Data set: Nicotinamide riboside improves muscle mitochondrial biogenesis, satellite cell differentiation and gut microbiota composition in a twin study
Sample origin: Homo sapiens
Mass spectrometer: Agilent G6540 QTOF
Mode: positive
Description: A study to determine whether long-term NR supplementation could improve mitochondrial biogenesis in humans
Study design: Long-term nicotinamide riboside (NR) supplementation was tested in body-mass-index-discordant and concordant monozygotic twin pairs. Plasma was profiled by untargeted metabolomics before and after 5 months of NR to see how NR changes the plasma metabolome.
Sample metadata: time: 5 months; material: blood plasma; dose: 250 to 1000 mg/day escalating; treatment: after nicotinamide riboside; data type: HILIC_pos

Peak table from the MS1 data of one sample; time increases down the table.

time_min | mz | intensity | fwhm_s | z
6.49 | 537.535 | 9.3e2 | 36 | -
6.49 | 273.041 | 7.6e2 | 3 | -
6.49 | 311.317 | 5.9e2 | 4 | -
6.49 | 234.014 | 5.7e2 | 3 | -
6.49 | 786.953 | 5.6e2 | 9 | -
6.49 | 1432.966 | 4.9e2 | 6 | -
6.49 | 729.973 | 4.2e2 | 18 | -
6.49 | 1426.001 | 3.8e2 | 6 | 1
6.50 | 712.997 | 7.3e2 | 5 | -
6.50 | 162.112 | 7.3e2 | 29 | -
6.50 | 516.103 | 6.4e2 | 4 | -
6.50 | 1076.982 | 5.1e2 | 7 | 1
6.51 | 381.985 | 8.3e2 | 9 | -
6.51 | 1058.009 | 7.6e2 | 7 | -
6.51 | 1081.991 | 6.8e2 | 13 | -
6.51 | 1080.988 | 5.4e2 | 6 | -
6.52 | 199.128 | 6.4e2 | 4 | -
6.52 | 428.337 | 5.1e2 | 3 | -
6.52 | 237.166 | 5.1e2 | 5 | -
6.52 | 788.969 | 4.1e2 | 6 | -
6.53 | 390.977 | 5.5e2 | 6 | -
6.53 | 809.929 | 5.1e2 | 6 | -
6.53 | 195.185 | 4.5e2 | 40 | -
6.53 | 488.950 | 4.3e2 | 21 | -
6.53 | 398.369 | 3.8e2 | 5 | -
6.54 | 513.416 | 6.4e2 | 2 | -
6.54 | 237.232 | 5.6e2 | 24 | -
6.54 | 734.986 | 3.9e2 | 14 | -
6.54 | 428.388 | 3.9e2 | 7 | -
6.55 | 113.071 | 2.3e3 | 3 | -
6.55 | 544.093 | 2.0e3 | 3 | -
6.55 | 521.105 | 1.7e3 | 3 | -
6.55 | 868.121 | 1.5e3 | 3 | 1
6.55 | 867.114 | 1.4e3 | 3 | -
6.55 | 139.123 | 1.1e3 | 7 | -
6.55 | 115.086 | 9.5e2 | 3 | -
6.55 | 70.065 | 8.2e2 | 4 | -
6.55 | 889.094 | 6.5e2 | 2 | -
6.55 | 146.081 | 5.2e2 | 10 | -
6.55 | 468.089 | 4.9e2 | 17 | -
6.55 | 141.066 | 4.7e2 | 12 | -
6.55 | 351.329 | 3.9e2 | 13 | -
6.56 | 543.089 | 9.7e2 | 3 | -
6.56 | 116.071 | 7.1e2 | 20 | -
6.56 | 208.135 | 4.8e2 | 7 | -
6.56 | 220.066 | 4.5e2 | 3 | -
6.56 | 198.158 | 4.3e2 | 8 | -
6.56 | 145.074 | 3.9e2 | 4 | -
6.57 | 227.172 | 5.8e2 | 7 | -
6.57 | 223.218 | 4.3e2 | 5 | -
6.58 | 164.092 | 1.1e3 | 2 | -
6.58 | 390.981 | 9.2e2 | 10 | -
6.58 | 243.135 | 4.9e2 | 6 | -
6.58 | 199.143 | 4.5e2 | 6 | -
6.59 | 196.061 | 1.9e3 | 2 | -
6.59 | 217.117 | 7.8e2 | 4 | -
6.59 | 157.134 | 5.8e2 | 14 | -
6.59 | 786.959 | 3.9e2 | 7 | -
6.60 | 735.983 | 1.0e3 | 6 | -
6.60 | 370.002 | 6.6e2 | 13 | -
6.60 | 226.157 | 5.9e2 | 7 | -
6.60 | 103.049 | 5.5e2 | 13 | -
6.60 | 365.105 | 4.7e2 | 3 | -
6.60 | 702.536 | 3.7e2 | 8 | -
6.61 | 227.176 | 7.2e2 | 5 | -
6.61 | 384.974 | 3.9e2 | 3 | -
6.62 | 382.992 | 5.2e2 | 16 | -
6.62 | 285.296 | 4.6e2 | 9 | -
6.62 | 758.972 | 4.3e2 | 10 | -
6.63 | 367.992 | 1.9e3 | 21 | -
6.63 | 282.278 | 4.1e2 | 14 | -
6.63 | 364.309 | 4.0e2 | 8 | -
6.64 | 364.344 | 6.8e2 | 6 | -
6.64 | 171.075 | 4.5e2 | 5 | -
6.64 | 316.081 | 4.3e2 | 7 | -
6.64 | 538.538 | 4.1e2 | 14 | -
6.65 | 389.973 | 8.2e2 | 10 | -
6.65 | 571.461 | 4.3e2 | 7 | -
6.66 | 541.452 | 6.2e2 | 2 | -
6.66 | 746.957 | 5.8e2 | 14 | -
6.66 | 272.232 | 5.5e2 | 15 | -
6.66 | 708.510 | 5.1e2 | 12 | -
6.66 | 157.134 | 4.1e2 | 4 | -
6.67 | 439.381 | 7.2e2 | 7 | -
6.67 | 724.985 | 5.6e2 | 15 | -
6.67 | 425.367 | 5.1e2 | 5 | -
6.67 | 384.402 | 4.6e2 | 14 | -
6.67 | 726.986 | 3.9e2 | 6 | -
6.67 | 125.985 | 3.8e2 | 8 | -
6.68 | 276.195 | 8.2e2 | 20 | -
6.68 | 358.091 | 4.4e2 | 19 | -
6.69 | 419.998 | 7.9e2 | 15 | -
6.69 | 111.055 | 5.2e2 | 25 | -
6.69 | 424.974 | 4.3e2 | 11 | -
6.69 | 557.443 | 3.8e2 | 5 | -
6.70 | 664.457 | 8.1e2 | 29 | -
6.70 | 395.357 | 7.0e2 | 37 | -
6.70 | 398.976 | 6.5e2 | 4 | -
6.70 | 421.999 | 4.6e2 | 5 | -
6.70 | 115.087 | 3.9e2 | 5 | -
6.71 | 658.510 | 5.2e2 | 16 | -
6.71 | 203.063 | 4.3e2 | 36 | -
6.71 | 201.086 | 4.2e2 | 6 | -
6.71 | 316.324 | 4.2e2 | 4 | -
6.71 | 747.963 | 4.1e2 | 8 | -
6.71 | 453.396 | 4.1e2 | 9 | -
6.72 | 168.122 | 5.5e2 | 13 | -
6.72 | 311.312 | 4.7e2 | 17 | -
6.72 | 198.161 | 4.0e2 | 3 | -
6.72 | 615.487 | 4.0e2 | 5 | -
6.73 | 261.120 | 8.8e2 | 3 | -
6.73 | 171.077 | 7.1e2 | 13 | -
6.73 | 562.083 | 5.5e2 | 4 | -
6.73 | 239.150 | 5.4e2 | 12 | -
6.73 | 420.999 | 4.6e2 | 9 | -
6.74 | 189.087 | 1.2e3 | 3 | -
6.74 | 563.093 | 1.1e3 | 4 | -
6.74 | 585.074 | 9.8e2 | 4 | -
6.74 | 169.060 | 5.3e2 | 12 | -
6.74 | 584.070 | 4.6e2 | 3 | -
6.75 | 384.347 | 9.8e2 | 18 | -
6.75 | 225.131 | 6.5e2 | 23 | -
6.75 | 595.048 | 5.3e2 | 5 | -
6.75 | 675.675 | 4.5e2 | 38 | -
6.76 | 184.144 | 6.8e2 | 7 | -
6.76 | 322.284 | 5.6e2 | 28 | -
6.76 | 156.113 | 4.3e2 | 10 | -
6.76 | 266.223 | 3.8e2 | 4 | -
6.77 | 284.295 | 1.3e3 | 35 | 1
6.77 | 145.076 | 4.5e2 | 15 | -
6.77 | 107.069 | 3.8e2 | 9 | -
6.78 | 310.311 | 1.7e3 | 98 | -
6.78 | 436.340 | 8.8e2 | 21 | -
6.78 | 157.171 | 6.9e2 | 6 | -
6.78 | 165.111 | 6.3e2 | 10 | -
6.78 | 428.384 | 4.8e2 | 16 | -
6.78 | 381.985 | 4.6e2 | 15 | -
6.78 | 644.494 | 3.8e2 | 17 | -
6.78 | 768.942 | 3.8e2 | 9 | -
6.79 | 158.963 | 4.0e2 | 10 | -
6.80 | 483.409 | 8.0e2 | 10 | -
6.81 | 382.379 | 1.1e3 | 52 | -
6.81 | 185.055 | 8.9e2 | 4 | -
6.81 | 143.118 | 7.6e2 | 4 | -
6.81 | 266.221 | 5.1e2 | 8 | -
6.81 | 523.855 | 3.8e2 | 6 | -
6.82 | 104.070 | 1.5e3 | 24 | -
6.82 | 212.143 | 6.0e2 | 13 | -
6.82 | 198.159 | 4.1e2 | 7 | -
6.83 | 193.142 | 6.9e2 | 10 | -
6.83 | 157.061 | 6.6e2 | 11 | -
6.83 | 103.050 | 5.5e2 | 5 | -
6.83 | 223.989 | 5.2e2 | 16 | -
6.84 | 205.082 | 1.2e3 | 5 | -
6.84 | 565.566 | 5.9e2 | 4 | -
6.84 | 708.508 | 5.4e2 | 31 | 1
6.84 | 487.951 | 3.9e2 | 5 | -
6.84 | 257.223 | 3.8e2 | 7 | -
6.85 | 708.503 | 4.5e2 | 18 | -
6.85 | 243.211 | 3.8e2 | 9 | -
6.86 | 123.055 | 5.9e2 | 12 | -
6.86 | 243.289 | 4.3e2 | 8 | -
6.87 | 175.144 | 2.2e3 | 3 | -
6.87 | 383.398 | 1.3e3 | 26 | -
6.87 | 229.197 | 6.7e2 | 19 | -
6.88 | 468.966 | 6.1e2 | 5 | -
6.88 | 179.128 | 5.4e2 | 5 | -
6.88 | 187.072 | 4.7e2 | 4 | -
6.88 | 428.386 | 4.4e2 | 5 | -
6.88 | 279.161 | 4.3e2 | 7 | -
6.89 | 222.113 | 1.2e3 | 8 | -
6.89 | 395.166 | 5.2e2 | 7 | -
6.89 | 413.264 | 3.8e2 | 9 | -
6.90 | 345.022 | 5.2e2 | 6 | -
6.90 | 293.098 | 4.6e2 | 6 | -
6.90 | 469.391 | 4.6e2 | 7 | -
6.90 | 409.370 | 4.2e2 | 6 | -
6.91 | 226.180 | 4.8e2 | 10 | -
6.91 | 112.039 | 4.5e2 | 14 | -
6.91 | 166.121 | 4.1e2 | 6 | -
6.92 | 384.346 | 7.9e2 | 7 | -
6.92 | 571.459 | 4.0e2 | 13 | -
6.93 | 436.342 | 9.9e2 | 6 | -
6.93 | 134.045 | 8.1e2 | 2 | -
6.93 | 227.174 | 7.9e2 | 23 | -
6.93 | 157.170 | 5.1e2 | 12 | -
6.93 | 538.537 | 4.9e2 | 5 | -
6.93 | 199.134 | 4.8e2 | 7 | -
6.94 | 162.113 | 6.4e2 | 3 | -
6.94 | 243.288 | 5.7e2 | 6 | -
6.95 | 336.322 | 6.1e2 | 6 | -
6.95 | 157.132 | 4.3e2 | 9 | -
6.95 | 272.232 | 4.0e2 | 4 | -
6.97 | 184.108 | 1.0e3 | 4 | -
6.97 | 316.320 | 6.1e2 | 7 | -
6.97 | 139.049 | 5.7e2 | 16 | -
6.97 | 377.328 | 5.6e2 | 21 | -
6.97 | 218.000 | 5.5e2 | 3 | -
6.97 | 152.118 | 5.3e2 | 16 | -
6.97 | 333.300 | 3.8e2 | 5 | -
6.98 | 524.069 | 9.2e2 | 6 | -
6.98 | 365.064 | 8.9e2 | 3 | -
6.98 | 501.078 | 7.9e2 | 4 | -
6.98 | 195.184 | 5.5e2 | 5 | -
6.98 | 83.060 | 5.4e2 | 6 | -
6.98 | 198.158 | 4.2e2 | 5 | -
6.98 | 534.038 | 3.9e2 | 6 | -
6.99 | 502.087 | 1.3e3 | 4 | -
6.99 | 373.066 | 1.0e3 | 4 | -
6.99 | 387.046 | 8.1e2 | 4 | -
6.99 | 136.112 | 8.1e2 | 9 | -
6.99 | 223.217 | 5.6e2 | 9 | -
6.99 | 377.093 | 4.3e2 | 3 | -
7.00 | 256.001 | 6.4e2 | 5 | -
7.00 | 527.434 | 5.8e2 | 25 | -
7.01 | 200.040 | 1.7e3 | 5 | -
7.01 | 570.457 | 1.0e3 | 86 | -
7.01 | 111.055 | 7.7e2 | 9 | -
7.01 | 312.326 | 4.0e2 | 12 | -
7.02 | 325.198 | 4.9e2 | 13 | -
7.02 | 428.379 | 3.8e2 | 7 | -
7.03 | 384.399 | 3.8e2 | 4 | -
7.04 | 251.184 | 5.7e2 | 25 | -
7.04 | 266.222 | 4.3e2 | 9 | -
7.05 | 149.023 | 5.7e2 | 16 | -
7.05 | 381.341 | 4.0e2 | 4 | -
7.06 | 125.071 | 7.5e2 | 2 | -
7.06 | 168.122 | 6.2e2 | 10 | -
7.06 | 658.510 | 5.0e2 | 18 | -
7.06 | 171.148 | 4.3e2 | 6 | -
7.07 | 126.103 | 1.3e3 | 4 | -
7.07 | 225.131 | 6.4e2 | 21 | -
7.07 | 145.076 | 6.0e2 | 13 | -
7.08 | 137.070 | 4.8e2 | 15 | -
7.09 | 109.076 | 9.8e2 | 6 | -
7.10 | 384.402 | 4.6e2 | 12 | -
7.11 | 239.148 | 6.0e2 | 10 | -
7.11 | 205.155 | 4.7e2 | 4 | -
7.11 | 243.289 | 3.8e2 | 5 | -
7.13 | 112.038 | 4.5e2 | 6 | -
7.13 | 239.082 | 4.4e2 | 10 | -
7.14 | 403.149 | 1.4e3 | 2 | -
7.14 | 521.127 | 6.7e2 | 4 | -
7.14 | 90.935 | 4.4e2 | 23 | -
7.14 | 267.015 | 4.1e2 | 2 | -
7.15 | 371.212 | 2.0e3 | 2 | -
7.15 | 130.097 | 1.5e3 | 2 | -
7.15 | 116.070 | 1.5e3 | 4 | -
7.15 | 158.091 | 8.9e2 | 2 | -
7.15 | 165.111 | 4.6e2 | 9 | -
7.15 | 543.111 | 4.3e2 | 2 | -
7.16 | 208.133 | 6.7e2 | 18 | -
7.16 | 275.044 | 4.7e2 | 5 | -
7.16 | 707.490 | 4.3e2 | 24 | -
7.17 | 708.498 | 4.9e2 | 4 | -
7.17 | 497.425 | 4.8e2 | 7 | -
7.18 | 184.985 | 1.0e3 | 13 | -
7.18 | 114.055 | 5.2e2 | 8 | -
7.18 | 538.536 | 4.5e2 | 9 | -
7.18 | 181.136 | 3.9e2 | 8 | -
7.20 | 104.071 | 1.5e3 | 6 | -
7.20 | 413.267 | 7.4e2 | 10 | -
7.20 | 210.159 | 6.4e2 | 6 | -
7.20 | 212.143 | 6.4e2 | 9 | -
7.21 | 628.500 | 5.6e2 | 10 | -
7.21 | 227.153 | 4.2e2 | 9 | -
7.22 | 125.986 | 6.2e2 | 7 | -
7.22 | 184.144 | 4.5e2 | 3 | -
7.22 | 571.465 | 4.3e2 | 6 | -
7.22 | 158.964 | 3.7e2 | 3 | -
7.23 | 384.348 | 9.7e2 | 9 | 1
7.23 | 142.948 | 4.7e2 | 5 | -
7.23 | 348.019 | 4.5e2 | 6 | -
7.23 | 425.368 | 4.2e2 | 17 | -
7.24 | 266.222 | 4.6e2 | 8 | -
7.26 | 227.176 | 6.6e2 | 13 | -
7.28 | 584.476 | 6.3e2 | 9 | -
7.28 | 378.321 | 4.1e2 | 14 | -
7.29 | 191.076 | 6.4e2 | 3 | -
7.29 | 203.064 | 4.9e2 | 16 | -
7.30 | 84.081 | 1.6e3 | 3 | -
7.30 | 129.102 | 1.3e3 | 3 | -
7.30 | 347.137 | 9.9e2 | 3 | -
7.30 | 382.382 | 7.3e2 | 6 | -
7.30 | 369.118 | 5.9e2 | 3 | -
7.30 | 492.111 | 4.6e2 | 2 | -
7.31 | 123.085 | 1.0e3 | 12 | -
7.31 | 493.120 | 6.9e2 | 3 | -
7.31 | 162.127 | 4.0e2 | 7 | -
7.32 | 225.133 | 6.3e2 | 4 | -
7.32 | 311.314 | 5.4e2 | 23 | -
7.35 | 70.065 | 7.1e2 | 4 | -
7.35 | 384.402 | 4.8e2 | 5 | -
7.35 | 255.157 | 4.7e2 | 4 | -
7.36 | 226.181 | 5.1e2 | 12 | -
7.36 | 369.382 | 4.2e2 | 22 | -
7.36 | 312.362 | 4.2e2 | 8 | -
7.36 | 289.291 | 4.1e2 | 3 | -
7.37 | 143.117 | 6.1e2 | 11 | -
7.37 | 199.128 | 4.4e2 | 5 | -
7.37 | 285.296 | 3.8e2 | 5 | -
7.39 | 382.381 | 7.1e2 | 4 | -
7.39 | 272.232 | 6.8e2 | 7 | -
7.39 | 226.158 | 6.4e2 | 18 | -
7.39 | 157.170 | 3.8e2 | 19 | -
7.40 | 59.060 | 4.9e2 | 3 | -
7.40 | 644.493 | 4.0e2 | 19 | -
7.40 | 158.964 | 3.8e2 | 5 | -
7.41 | 172.956 | 6.2e2 | 12 | -
7.41 | 137.071 | 4.8e2 | 9 | -
7.42 | 428.336 | 7.8e2 | 7 | -
7.43 | 141.958 | 1.5e3 | 8 | -
7.44 | 571.462 | 5.1e2 | 8 | -
7.44 | 208.133 | 4.2e2 | 7 | -
7.45 | 182.985 | 1.4e3 | 16 | -
7.45 | 112.040 | 4.5e2 | 7 | -
7.45 | 413.266 | 4.0e2 | 10 | -
7.46 | 276.119 | 2.0e3 | 2 | -
7.46 | 527.156 | 8.9e2 | 3 | -
7.46 | 243.287 | 5.8e2 | 39 | -
7.46 | 145.076 | 5.5e2 | 15 | -
7.46 | 266.223 | 5.0e2 | 18 | -
7.46 | 171.149 | 4.1e2 | 8 | -
7.46 | 354.934 | 4.1e2 | 4 | -
7.47 | 312.326 | 4.2e2 | 29 | -
7.48 | 222.111 | 9.8e2 | 4 | -
7.48 | 156.113 | 5.0e2 | 6 | -
7.48 | 469.392 | 4.2e2 | 16 | -
7.49 | 369.000 | 4.5e2 | 13 | -
7.50 | 380.338 | 7.9e2 | 28 | -
7.50 | 439.384 | 6.0e2 | 34 | -
7.50 | 358.095 | 5.0e2 | 11 | -
7.50 | 527.437 | 4.0e2 | 17 | -
7.53 | 336.322 | 6.6e2 | 20 | -
7.53 | 707.491 | 5.2e2 | 24 | -
7.53 | 658.509 | 4.5e2 | 38 | -
7.55 | 289.293 | 4.2e2 | 9 | -
7.56 | 357.008 | 1.3e3 | 2 | -
7.56 | 359.006 | 6.4e2 | 4 | -
7.56 | 675.674 | 4.7e2 | 6 | -
7.57 | 193.142 | 9.3e2 | 7 | -
7.57 | 340.351 | 4.6e2 | 8 | -
7.57 | 377.330 | 3.9e2 | 4 | -
7.58 | 364.341 | 5.9e2 | 20 | -
7.58 | 199.131 | 5.0e2 | 8 | -
7.58 | 165.111 | 4.1e2 | 6 | -
7.59 | 239.017 | 1.1e3 | 4 | -
7.59 | 219.023 | 5.7e2 | 4 | -
7.59 | 111.010 | 5.2e2 | 6 | -
7.59 | 307.003 | 4.3e2 | 4 | -
7.60 | 153.033 | 1.1e3 | 7 | -
7.60 | 223.989 | 9.2e2 | 4 | -
7.60 | 240.019 | 4.2e2 | 3 | -
7.60 | 311.971 | 4.1e2 | 3 | -
7.60 | 333.300 | 3.7e2 | 21 | -
7.61 | 152.037 | 1.5e3 | 4 | -
7.61 | 136.112 | 1.0e3 | 7 | -
7.61 | 265.014 | 5.8e2 | 3 | -
7.61 | 112.006 | 4.8e2 | 6 | -
7.61 | 207.984 | 4.0e2 | 5 | -
7.62 | 110.009 | 2.1e3 | 6 | -
7.62 | 350.015 | 1.6e3 | 3 | -
7.62 | 212.144 | 5.9e2 | 24 | -
7.62 | 358.367 | 5.2e2 | 6 | -
7.62 | 182.962 | 3.9e2 | 4 | -
7.63 | 111.055 | 4.1e2 | 10 | -
7.64 | 227.175 | 7.1e2 | 9 | -
7.64 | 229.197 | 5.6e2 | 12 | -
7.64 | 137.071 | 4.9e2 | 17 | -
7.65 | 195.185 | 6.7e2 | 7 | -
7.65 | 203.008 | 4.5e2 | 6 | -
7.66 | 708.508 | 6.4e2 | 15 | -
7.67 | 468.390 | 9.3e2 | 41 | -
7.68 | 272.230 | 4.3e2 | 4 | -
7.69 | 370.999 | 1.7e3 | 4 | -
7.69 | 392.980 | 4.9e2 | 2 | -
7.71 | 226.158 | 6.1e2 | 21 | -
7.71 | 419.317 | 4.1e2 | 9 | -
7.72 | 64.015 | 1.2e3 | 14 | -
7.72 | 384.403 | 6.5e2 | 6 | -
7.72 | 123.055 | 5.7e2 | 4 | -
7.73 | 142.097 | 6.3e2 | 5 | -
7.74 | 394.165 | 9.9e2 | 27 | -
7.74 | 272.233 | 5.3e2 | 3 | -
7.75 | 167.013 | 6.8e2 | 7 | -
7.76 | 284.293 | 8.7e2 | 12 | -
7.76 | 584.473 | 5.5e2 | 27 | -
7.76 | 114.055 | 4.6e2 | 14 | -
7.77 | 664.462 | 6.1e2 | 6 | -
7.77 | 279.159 | 5.2e2 | 13 | -
7.77 | 172.956 | 4.4e2 | 16 | -
7.78 | 333.301 | 3.8e2 | 4 | -
7.79 | 222.113 | 9.5e2 | 12 | -
7.79 | 226.178 | 5.6e2 | 23 | -
7.79 | 347.019 | 4.5e2 | 7 | -
7.80 | 227.172 | 5.4e2 | 19 | -
7.80 | 263.085 | 4.6e2 | 6 | -
7.80 | 257.223 | 3.9e2 | 6 | -
7.81 | 122.054 | 1.1e3 | 3 | -
7.81 | 378.319 | 3.9e2 | 4 | -
